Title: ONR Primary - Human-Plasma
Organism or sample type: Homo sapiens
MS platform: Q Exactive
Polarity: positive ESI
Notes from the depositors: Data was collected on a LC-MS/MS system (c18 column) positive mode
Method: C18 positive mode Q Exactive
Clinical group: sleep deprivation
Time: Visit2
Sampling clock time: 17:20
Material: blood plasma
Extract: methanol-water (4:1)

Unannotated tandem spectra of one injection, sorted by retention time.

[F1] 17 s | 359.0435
abundant: 269.0480,359.0435 | less abundant: 62.9821,132.0030,134.0186,199.9903,204.0242,255.0325,257.0481,287.0584,301.0376 | low abundance: 138.0524,146.0185,160.0342,175.0452,189.0605,226.0063,243.0320,270.0505,271.0643,283.0275,315.0531

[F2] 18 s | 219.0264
abundant: 82.9450,85.0285,98.9753,159.0505,177.0611 | less abundant: 62.9821,80.9479,90.9766,98.9189,116.9857,134.9967,158.9963,172.9520 | low abundance: 72.0810,84.9598,130.1225,135.0060,174.0217,177.0069,195.0206,203.0399,204.0265

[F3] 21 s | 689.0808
abundant: 315.0792 | less abundant: 182.0425,353.0353,396.9921 | low abundance: 316.0825

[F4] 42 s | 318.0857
abundant: 318.0886 | less abundant: 92.0489,123.8438,182.0426,185.0909,231.0556,259.0801,272.9521,289.0601

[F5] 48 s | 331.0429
abundant: 56.9652,225.0546,243.0650,269.0445,287.0541,331.0470 | less abundant: 144.0337,162.0078,164.0230,199.0755,200.0229,217.0869,231.0648,261.0759,305.0655 | low abundance: 125.1073,128.0026,130.0175,142.0178,182.0338,213.0549,238.1084

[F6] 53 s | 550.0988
abundant: 188.0702 | less abundant: 146.0599,205.0969,346.0098 | low abundance: 53.0031,83.0345,112.0992,356.4066,397.9146,547.0442

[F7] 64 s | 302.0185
abundant: 112.0994 | less abundant: 70.0653,72.9373,90.9476,99.9484,114.9352,116.9508,229.9983,243.0065,302.0195 | low abundance: 55.9350,71.9294,97.0759,99.0916,107.9500,115.9790,117.9585,130.9663,132.9457,150.9930,159.9693,261.0190

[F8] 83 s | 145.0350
abundant: 122.0191 | less abundant: 84.9597,97.0078,118.0650 | low abundance: 102.9701

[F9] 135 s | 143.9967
abundant: 84.9598,120.0236,122.0192 | less abundant: 97.0075,102.9702,120.9807 | low abundance: 78.9972,102.0130,121.0269

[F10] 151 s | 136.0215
abundant: 136.0215 | low abundance: 81.0696,91.0544,107.0489,117.9591,121.0885

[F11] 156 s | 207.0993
abundant: 84.9598,143.9969,207.0992 | less abundant: 58.9070,102.9702,120.9806,125.9863,131.0685,149.0600,195.0257

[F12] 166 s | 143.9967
abundant: 84.9597,120.0234,122.0191 | less abundant: 97.0075,102.9701,120.9806 | low abundance: 78.9972,102.0126

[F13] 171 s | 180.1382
abundant: 56.9652,97.9912,116.0017,116.9717,134.0124,180.1380 | less abundant: 155.9753,166.0772 | low abundance: 72.9372,113.9632,123.0671,128.0063,139.9879,140.0669,148.9617,152.0230,156.9699

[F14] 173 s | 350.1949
abundant: 204.1384,292.1542,350.1964 | less abundant: 82.9164,181.2148

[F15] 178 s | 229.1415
abundant: 105.0699 | less abundant: 84.9598,139.0727,192.9105

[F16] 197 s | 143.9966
abundant: 84.9597,120.0235,122.0191 | less abundant: 78.9972,97.0076,102.0127,102.9702,120.9806 | low abundance: 60.9579,79.0180,88.0230,121.9659

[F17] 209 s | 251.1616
abundant: 251.1609 | less abundant: 229.0742 | low abundance: 56.0178,59.0492,136.0841,226.0355

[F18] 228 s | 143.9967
abundant: 84.9597,120.0234,122.0190 | less abundant: 60.9581,79.0178,97.0074,102.9701,120.9809,121.9659 | low abundance: 56.9652,102.0126

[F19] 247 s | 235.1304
abundant: 235.1302 | less abundant: 102.0546,122.1393,151.0751,189.0428

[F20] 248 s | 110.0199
abundant: 87.0040 | less abundant: 67.0544,77.9990,96.0092 | low abundance: 72.9373,81.0699

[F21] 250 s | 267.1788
abundant: 267.1786 | less abundant: 83.0216,207.1467 | low abundance: 208.1490,225.1118

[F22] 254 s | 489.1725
abundant: 172.9423,190.9529,425.1288,443.1411 | less abundant: 116.1133,213.9686,215.7780,327.1626,363.1840,407.1208,444.1457

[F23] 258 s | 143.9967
abundant: 84.9598,120.0236,122.0192 | less abundant: 60.9580,79.0179,88.0233,97.0076,102.9703,120.9810,121.9659 | low abundance: 56.9652

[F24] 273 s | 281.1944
abundant: 281.1945 | less abundant: 83.0216,221.1622 | low abundance: 51.9305,76.1023,90.0764,91.9099,187.7828

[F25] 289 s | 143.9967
abundant: 84.9597,120.0236,121.9661,122.0191 | less abundant: 62.9294,79.0180,88.0231,97.0077,102.9701,103.9555,120.9647,120.9807 | low abundance: 56.9652,60.9581,116.0018

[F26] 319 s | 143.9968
abundant: 79.0180,84.9597,88.0231,121.9661,122.0192 | less abundant: 56.9653,60.9580,62.9296,70.0128,97.0076,102.9699,103.9556,120.0235,120.9651,120.9808 | low abundance: 78.9971,134.0124

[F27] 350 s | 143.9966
abundant: 79.0180,84.9598,88.0232,121.9661,122.0192 | less abundant: 56.9652,60.9581,62.9295,97.0074,102.9704,103.9556,120.0236,120.9647,120.9809 | low abundance: 70.0127,97.0286,103.0541

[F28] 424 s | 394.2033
abundant: 353.1770,371.1873 | less abundant: 142.0062,173.0047,212.2126,277.1494,351.1614,353.3246,372.1928 | low abundance: 58.9598

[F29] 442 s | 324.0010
abundant: 264.9880 | less abundant: 107.0584,158.9591,196.9381,196.9985,198.9531,212.9685,229.0103,239.0091,251.9832,282.9968,324.0004

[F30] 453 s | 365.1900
abundant: 301.1457,319.1566 | less abundant: 279.1035,281.1192,283.1334,299.1314,320.1597,337.1659 | low abundance: 70.9050,145.0703,198.0933,297.1158,302.1480,336.1306

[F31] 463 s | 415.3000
abundant: 376.3184,377.3216 | less abundant: 378.3252 | low abundance: 56.9745

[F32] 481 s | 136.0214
abundant: 136.0215 | low abundance: 86.0152,91.0541,94.8998,107.0853,109.0761,121.0887

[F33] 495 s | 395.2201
abundant: 116.9719,158.9949,173.0108,174.9901,177.0053,187.0266,189.0054,203.0218,313.1664,331.1790,349.1861 | less abundant: 116.9845,130.9999,170.9942,181.0520,185.0105,191.0211,195.0672,199.0263,209.0835,330.1807,367.2018

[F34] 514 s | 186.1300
abundant: 186.1278 | less abundant: 88.0216,122.9645 | low abundance: 74.0299,103.9218,121.9662,128.0402

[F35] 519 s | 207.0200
abundant: 115.9640,133.9746 | less abundant: 80.9480,165.9910,184.0011 | low abundance: 113.9634,116.9717

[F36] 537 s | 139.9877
abundant: 116.9718 | less abundant: 57.9352,98.9612 | low abundance: 72.9374,74.0966,113.9637,139.9877

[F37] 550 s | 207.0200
abundant: 115.9640,133.9745 | less abundant: 165.9907,184.0015 | low abundance: 113.9635,116.9717,156.9908

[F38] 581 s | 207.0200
abundant: 115.9640,133.9745 | less abundant: 165.9907,184.0016 | low abundance: 116.9717

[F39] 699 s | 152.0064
abundant: 88.0042,97.0095 | less abundant: 89.0019,98.0069,100.0138,106.0150,111.0204,115.9642,133.9746,138.9798 | low abundance: 78.9993,95.9107

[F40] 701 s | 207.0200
abundant: 115.9640,133.9746 | less abundant: 116.9718,165.9911,184.0017 | low abundance: 156.9908

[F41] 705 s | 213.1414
abundant: 145.0426,149.9403,213.1415 | less abundant: 90.9030,129.0477,131.0270,131.9297,179.0997,195.1312,197.1102 | low abundance: 60.0447,83.0855,88.0757,93.0700,97.1014,112.0758,113.0169,147.0221,167.9504,170.1906,172.9559,196.1325

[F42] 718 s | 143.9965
abundant: 79.0179,84.9597,88.0231,120.9648,121.9660,122.0190 | less abundant: 56.9652,60.9580,61.9281,62.9294,70.0127,97.0075,102.9701,103.9554,116.9721,119.9672,120.0236,120.9803 | low abundance: 90.0196,97.0284,118.9672,134.0122

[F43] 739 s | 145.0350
abundant: 122.0191 | less abundant: 84.9597,97.0075,121.9661 | low abundance: 62.9294,102.9701,126.9550,145.0354
